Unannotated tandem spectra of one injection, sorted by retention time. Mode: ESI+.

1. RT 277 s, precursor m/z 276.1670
93.0622:17 104.0428:21 130.0794:24 133.0678:28 146.0634:48 147.0659:94 148.0704:22 159.0649:39 160.0671:100 161.0717:78 162.0794:40 163.0516:25 172.0798:57 173.0814:53 174.0851:39 175.0641:387 176.0643:45 188.0713:192 189.0776:56 190.0928:24 198.0933:17 202.0965:18 222.0194:23 230.1753:25 242.1640:23 272.7930:17 273.2033:254 273.9740:13 274.0718:20 274.1840:999

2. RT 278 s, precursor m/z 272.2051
130.0646:9 158.0584:9 159.0690:318 160.0728:38 168.0800:35 172.0759:180 173.0827:42 175.0638:8 184.0761:252 185.0818:127 186.0892:51 187.0897:8 198.0902:9 270.1861:322 272.2024:999

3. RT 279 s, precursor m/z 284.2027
117.0653:49 130.0695:62 131.0635:62 144.0414:83 146.0546:164 158.0601:53 159.0712:386 160.0678:213 161.1037:55 162.0558:55 172.0748:303 173.0817:49 175.0633:384 176.0545:55 182.1018:46 183.0629:104 184.0732:291 185.0868:67 186.0578:319 188.0687:166 198.0883:386 199.0695:69 200.0714:173 212.0820:86 222.1233:60 229.0350:62 284.1998:999

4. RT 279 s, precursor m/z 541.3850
185.0814:29 217.0795:31 227.0906:36 250.2442:36 256.8412:46 270.1836:940 271.1903:335 272.1987:999 273.2054:66 274.2111:83 279.8807:42 318.1401:28 330.8385:46 457.1638:27

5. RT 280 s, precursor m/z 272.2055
130.0649:6 145.0526:5 158.0591:12 159.0684:280 160.0717:43 168.0795:25 172.0760:155 173.0790:29 175.0622:8 184.0758:151 185.0813:104 186.0884:41 198.0917:9 270.1849:200 272.2019:999

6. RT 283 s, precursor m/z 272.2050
130.0682:6 147.0680:7 158.0580:13 159.0678:258 160.0709:36 168.0780:29 169.0822:6 172.0750:170 173.0800:34 174.0846:8 175.0637:7 183.0730:5 184.0734:108 185.0814:79 186.0881:45 198.0889:13 200.1079:6 270.1845:157 272.2014:999

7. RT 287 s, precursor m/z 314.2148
146.0610:57 158.0597:108 159.0669:572 160.0752:101 161.0871:38 162.0511:112 168.0782:38 172.0764:501 173.0778:93 174.0549:66 175.0625:233 176.0730:50 177.0450:38 179.0778:42 183.0704:95 184.0769:287 185.0863:117 186.0910:105 187.0703:47 188.0686:120 198.0908:71 199.0992:42 200.1067:71 202.0848:66 208.0282:47 212.1052:66 214.0935:41 216.1033:67 225.0442:79 229.1116:45 239.1174:41 245.1077:82 268.1740:37 296.2033:145 312.1873:80 314.2107:999

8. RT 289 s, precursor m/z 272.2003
93.0435:61 145.0758:43 146.0924:47 158.0455:40 159.0690:358 160.0696:128 168.0792:59 172.0770:511 172.9474:42 173.0758:119 174.0808:47 175.0577:85 176.0628:47 183.0663:48 184.0754:180 185.0845:166 186.0799:175 187.0548:36 188.0705:76 198.0898:163 199.0986:54 200.1102:50 202.1320:81 214.1217:33 261.1697:50 270.1844:409 270.3383:61 272.1995:999

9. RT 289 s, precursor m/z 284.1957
83.0476:34 128.0635:52 130.0667:50 132.0468:57 133.0522:73 144.0871:50 145.0911:64 146.0620:153 147.0661:105 157.0838:46 158.0641:121 159.0703:214 160.0842:135 168.0784:80 174.0550:265 175.0625:783 176.0722:137 184.0731:248 185.0897:119 186.0555:999 188.0742:175 189.0740:69 197.0801:46 198.0926:89 199.0673:126 200.0582:45 201.0626:48 202.0872:292 213.1156:34 214.0844:43 215.0928:77 216.1130:39 258.2013:43 284.1963:397

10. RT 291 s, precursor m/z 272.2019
118.0606:54 134.0837:71 158.0602:38 159.0692:351 167.0721:63 168.0870:67 170.0596:38 172.0759:265 173.0862:102 175.0617:100 184.0766:200 185.0862:156 186.0949:115 187.0639:40 198.0930:52 199.0990:50 202.0780:61 270.1831:279 270.3165:77 272.1989:999

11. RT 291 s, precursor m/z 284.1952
130.0623:33 132.0397:39 137.1418:40 144.0797:36 146.0572:230 147.0659:51 154.0581:51 158.0522:43 159.0742:152 172.0813:116 173.0870:39 174.0540:163 175.0602:364 176.0716:67 184.0745:275 185.0821:134 186.0566:999 187.0592:75 188.0714:202 189.0832:37 192.0661:31 196.1064:39 198.0902:72 199.0486:22 200.0671:107 201.0753:45 202.0868:131 212.0703:43 216.0947:45 227.0908:30 230.1072:39 240.1838:85 246.7478:79 268.1592:46

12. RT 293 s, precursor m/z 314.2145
111.0215:34 130.0696:29 144.0415:29 145.0531:63 158.0578:45 159.0668:481 160.0732:143 162.0558:112 172.0778:339 173.0850:112 174.0506:122 175.0616:151 176.0734:34 183.0726:43 184.0738:224 185.0806:65 186.0884:192 188.0721:89 196.0754:45 197.0798:51 198.0908:104 199.0925:44 200.1083:64 202.0802:51 210.0799:73 211.1016:31 213.1032:48 214.1359:33 216.1016:69 224.1038:35 228.1318:34 294.1775:46 296.2061:77 297.1986:54 312.2077:86 314.2118:999

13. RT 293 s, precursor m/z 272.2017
145.0607:77 146.0604:50 147.0636:43 159.0694:548 168.0823:59 172.0735:255 173.0819:171 175.0602:117 176.0664:65 184.0761:500 185.0857:183 186.0888:52 187.0988:45 212.0009:65 212.1123:65 268.1696:50 270.1863:604 270.3242:54 272.2015:999

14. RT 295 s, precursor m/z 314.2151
116.0536:22 144.0466:30 145.0519:50 146.0641:36 148.0002:21 154.0628:27 158.0636:92 159.0686:451 160.0749:153 162.0565:161 163.0580:56 172.0755:327 173.0815:65 174.0540:31 175.0633:154 176.0720:72 183.0678:51 184.0773:189 188.0730:94 196.0797:26 198.0886:119 199.0980:53 202.0805:33 210.0888:40 211.0952:28 212.1027:28 213.1092:26 216.1083:55 225.1148:48 226.1144:31 240.1341:25 244.1710:21 258.1479:27 296.1935:44 312.2290:73 314.2117:999

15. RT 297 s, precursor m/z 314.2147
77.0382:44 132.0513:60 141.0202:39 146.0618:118 147.0556:45 158.0594:80 159.0679:518 160.0684:126 162.0549:83 171.0665:41 172.0744:262 173.0800:96 174.0484:52 175.0650:95 176.0716:120 183.0671:102 184.0733:180 186.0899:173 188.0698:134 189.1033:47 196.0793:83 197.0495:49 198.0829:180 200.1122:66 202.0834:68 210.0919:124 212.1030:89 216.1037:90 224.1012:58 226.1247:41 228.1001:43 230.1189:68 278.1875:45 296.1987:101 312.2224:112 314.2132:999

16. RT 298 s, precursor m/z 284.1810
82.0631:34 103.0501:24 106.0676:19 120.0494:22 130.0694:58 132.0566:19 146.0580:214 147.0639:90 156.0960:30 158.0647:72 159.0696:147 160.0796:23 162.0596:33 168.0785:37 172.0721:90 174.0550:48 175.0623:394 176.0719:46 180.0774:21 182.0673:33 184.0742:131 185.0899:20 186.0551:999 187.0676:63 188.0700:178 189.0763:51 192.0658:24 198.0898:39 199.0616:91 200.0700:103 201.0778:102 202.0855:174 209.1701:26 211.1012:24 212.0697:28 214.0862:83

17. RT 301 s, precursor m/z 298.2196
130.0662:51 146.0604:40 147.0636:48 159.0689:473 160.0723:43 168.0827:38 172.0794:133 173.0783:35 175.0581:42 183.0752:38 184.0757:360 185.0859:154 186.0933:77 187.0901:40 196.0796:35 197.0805:37 198.0905:38 199.0998:29 202.0690:38 209.1152:37 210.0910:95 211.0977:29 224.1038:33 228.1486:38 254.1313:25 257.0866:48 296.2025:114 298.2173:999

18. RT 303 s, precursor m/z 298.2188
145.9600:34 158.0679:30 158.1962:17 159.0692:312 160.0732:46 167.0636:27 168.0784:43 170.0676:16 172.0732:204 173.0843:51 176.0712:20 177.0537:16 183.0636:16 184.0749:390 185.0809:163 186.0933:67 187.0897:25 196.0793:20 198.0899:38 199.0950:37 200.0999:22 210.0889:34 211.1290:21 212.1119:34 213.1435:25 226.1213:20 227.1096:25 228.1337:19 244.1410:17 271.2257:21 279.1984:16 283.1637:16 296.1978:65 298.2172:999

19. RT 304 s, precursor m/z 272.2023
128.0708:71 159.0655:431 160.0697:71 168.0784:66 172.0759:200 173.0793:74 174.0640:63 175.0578:53 176.0628:71 184.0749:203 185.0800:109 186.0842:140 187.1159:51 188.0675:81 198.0836:63 202.0777:63 214.1217:79 216.1411:89 270.1888:142 272.2003:999

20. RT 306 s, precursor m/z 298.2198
105.0330:14 143.0714:16 146.0525:30 158.0600:28 159.0668:385 160.0703:31 161.0874:14 168.0754:39 172.0754:251 173.0789:43 184.0746:245 185.0822:111 186.0869:68 196.0793:16 197.0802:17 198.0896:15 199.0975:21 210.0882:23 212.1136:18 214.1218:31 228.1360:22 270.2190:19 296.1987:21 298.2162:999

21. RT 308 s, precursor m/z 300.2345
132.0836:11 143.0716:9 145.0453:9 148.0856:13 159.0676:247 160.0712:36 161.0795:9 168.0773:43 170.0844:9 172.0762:231 173.0806:33 174.0811:8 175.0580:13 184.0751:310 184.1787:11 185.0803:107 186.0938:35 186.1583:10 198.0954:22 199.1010:26 200.1040:16 208.0748:7 212.1029:8 214.1221:33 226.9371:7 242.1536:10 290.7329:13 293.2161:12 298.2160:559 300.2320:999

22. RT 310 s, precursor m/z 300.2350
130.0683:23 131.9736:17 145.0536:27 158.0599:53 159.0661:458 160.0720:114 161.0792:18 168.0758:34 170.0592:21 172.0743:325 173.0796:87 175.0662:15 181.0881:15 183.0662:19 184.0748:545 185.0805:198 186.0886:114 188.0968:25 198.0908:19 199.0868:20 200.0982:19 200.1883:27 201.1093:18 212.1118:23 213.1156:19 214.1158:32 215.1302:17 235.1914:20 246.1269:16 257.1985:18 298.2151:999

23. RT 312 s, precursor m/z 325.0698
92.9512:293 109.1021:239 146.0464:380 159.0675:945 172.0621:999 173.0311:315 175.0830:402 178.0728:271 180.0516:217 184.0794:500 185.0849:250 190.0367:500 190.9894:445 194.0672:336 198.0835:217 199.0266:250 199.1075:260 205.0331:304 214.1406:282 225.0107:250 233.1527:336 323.1845:380

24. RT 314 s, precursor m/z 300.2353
120.0353:5 145.0526:7 146.0573:6 157.0916:5 158.0607:14 159.0667:221 160.0707:55 168.0808:29 172.0744:153 173.0817:35 175.0629:5 184.0757:178 185.0820:127 186.0903:47 198.0969:13 201.0548:6 210.0927:5 214.1182:10 228.1383:7 242.0041:5 242.1430:6 270.8475:7 298.2165:374 300.2315:999

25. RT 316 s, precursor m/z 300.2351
130.0620:14 132.0687:7 159.0667:252 160.0732:37 162.0594:8 165.0101:8 168.0863:26 169.1045:12 172.0730:180 173.0804:63 175.0647:17 183.0575:7 183.8777:6 184.0739:180 185.0821:55 186.0926:33 187.0892:15 188.1023:6 198.0835:18 200.1070:9 213.1061:10 214.1425:8 215.1300:10 235.1228:10 241.1225:6 243.1558:6 258.1908:6 265.0155:9 280.2108:10 284.0221:9 298.2164:178 298.3415:9 300.2320:999

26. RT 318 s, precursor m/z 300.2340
144.9916:67 159.0658:331 160.0733:67 168.0787:152 169.0220:64 172.0762:286 173.0818:61 184.0734:283 185.0785:238 186.0864:96 198.1018:69 217.1077:88 298.2151:668 300.2316:999

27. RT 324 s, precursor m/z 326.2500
81.0674:21 117.0517:25 121.1066:22 142.9955:16 146.0346:23 159.0662:206 160.0752:34 168.0872:16 172.0737:490 173.0823:186 174.0814:21 182.0894:22 183.0827:16 184.0753:183 185.0793:17 185.1598:32 186.0919:84 189.0921:20 190.0266:25 191.0383:22 196.0709:21 197.0852:17 198.0882:226 199.0870:24 201.1009:22 202.9581:22 212.1032:13 224.1080:26 227.1295:31 239.1184:34 240.1347:26 242.1440:16 245.1087:28 256.1642:19 324.2314:508 326.2473:999

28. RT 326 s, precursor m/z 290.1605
120.0560:64 125.0593:85 137.0821:97 146.0528:120 147.0659:88 159.0669:108 162.0518:85 172.0687:76 175.0599:217 176.0631:85 176.1562:73 185.0836:91 186.0889:129 187.0640:62 188.0718:161 189.0832:85 242.1339:76 245.0951:135 246.0975:94 263.1104:105 275.1136:73 288.1951:999

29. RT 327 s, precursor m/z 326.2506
105.1051:74 124.9524:90 146.0183:49 159.0661:190 172.0736:272 173.0800:218 174.0739:95 177.0456:72 180.0435:74 182.0962:72 184.0735:128 186.0936:141 186.7764:72 190.0277:167 197.0179:72 198.0873:128 199.0954:56 200.1076:54 206.0297:69 210.0934:74 213.1161:100 221.9884:46 228.1294:87 245.1085:64 256.1779:49 324.2275:185 326.2496:999

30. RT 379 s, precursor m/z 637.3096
89.0602:77 147.1178:59 151.0166:101 159.0797:59 161.1120:74 182.1107:80 197.1522:74 239.0451:113 260.9953:86 337.0234:282 338.0309:80 376.4110:89 393.0824:525 413.0372:80 427.1066:83 469.1062:80 470.1150:77 513.2893:107 525.1665:403 526.1783:39 528.1979:83 581.2384:999 582.2448:142

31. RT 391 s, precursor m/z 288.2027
146.0647:60 147.0639:76 162.0519:108 172.0688:60 174.0560:79 175.0645:254 176.0544:62 184.0707:125 186.0564:339 187.0530:73 188.0766:79 198.0931:195 199.0901:87 244.1714:51 258.1814:68 259.1861:127 270.1880:62 272.1929:73 273.1983:54 286.1809:403 288.1996:999

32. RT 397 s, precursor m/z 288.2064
89.0421:151 139.9175:197 146.0604:243 147.0636:204 148.0701:158 159.0635:263 162.0518:177 169.0718:158 172.0686:210 174.0549:164 175.0625:519 186.0526:526 187.0639:204 188.0650:408 189.0744:171 197.0805:191 199.0720:177 201.0709:184 202.0871:545 226.1313:158 232.1810:131 240.1344:171 272.1297:197 272.2033:276 273.2243:164 286.1796:999

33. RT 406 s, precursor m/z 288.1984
144.0412:51 147.0632:67 158.0556:74 159.0669:112 160.0722:89 162.0514:89 174.1011:54 175.0609:224 176.0627:130 184.0766:83 186.0573:179 187.0548:67 188.0638:183 268.1690:67 286.1781:203 288.1947:999

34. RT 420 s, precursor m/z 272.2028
119.0671:113 144.0493:96 158.0582:116 159.0668:116 168.0790:140 172.0735:185 173.0803:150 175.0667:72 176.0718:110 184.0736:215 185.0818:185 186.0941:322 270.1832:240 272.1995:999

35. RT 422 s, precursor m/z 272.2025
159.0697:140 160.0664:72 162.0763:57 171.9518:62 172.0733:282 175.0582:52 184.0756:140 185.0850:92 186.0903:47 270.1886:425 272.1998:999

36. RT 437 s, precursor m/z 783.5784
168.0376:14 189.0187:24 224.2090:11 279.1588:37 281.1752:49 289.0078:13 301.1458:60 302.1433:28 326.0682:10 346.3079:12 391.2794:649 391.7860:14 392.2819:97 393.2968:616 394.2949:227 395.1731:14 395.2921:28 413.2645:999 414.2665:274 415.2696:69 416.2823:11 491.2067:17 508.0896:18 675.8851:11 707.9572:13 713.0542:11

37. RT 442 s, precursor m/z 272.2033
159.0667:999 168.0772:177 172.0740:469 174.0977:121 184.0767:486 185.0801:348 186.0972:193 198.0926:375 200.1072:116 255.0563:177 255.1683:177 269.9186:88 270.1830:927 270.3006:83

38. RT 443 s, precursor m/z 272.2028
155.0771:76 159.0640:170 160.0685:230 168.0784:61 172.0728:131 173.0861:94 174.0783:106 175.0577:48 176.0628:68 183.1099:66 184.0746:354 185.0715:109 186.0884:76 187.0897:76 198.0926:68 199.0896:89 270.1889:243 272.2015:999

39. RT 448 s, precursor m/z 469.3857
119.0875:52 137.1340:105 172.0766:52 232.0057:61 261.1800:45 299.2934:43 368.3469:47 384.6536:76 466.3394:67 467.3713:63 469.3787:999

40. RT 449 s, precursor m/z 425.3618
343.2532:54 391.2446:80 408.2827:61 423.3236:395 423.5168:51 425.3571:999

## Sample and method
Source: Pseudomonas aeruginosa
Mass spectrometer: microTOF LC
Extract: ethyl acetate/methanol
Genotype: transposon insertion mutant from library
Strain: PA14
Dataset: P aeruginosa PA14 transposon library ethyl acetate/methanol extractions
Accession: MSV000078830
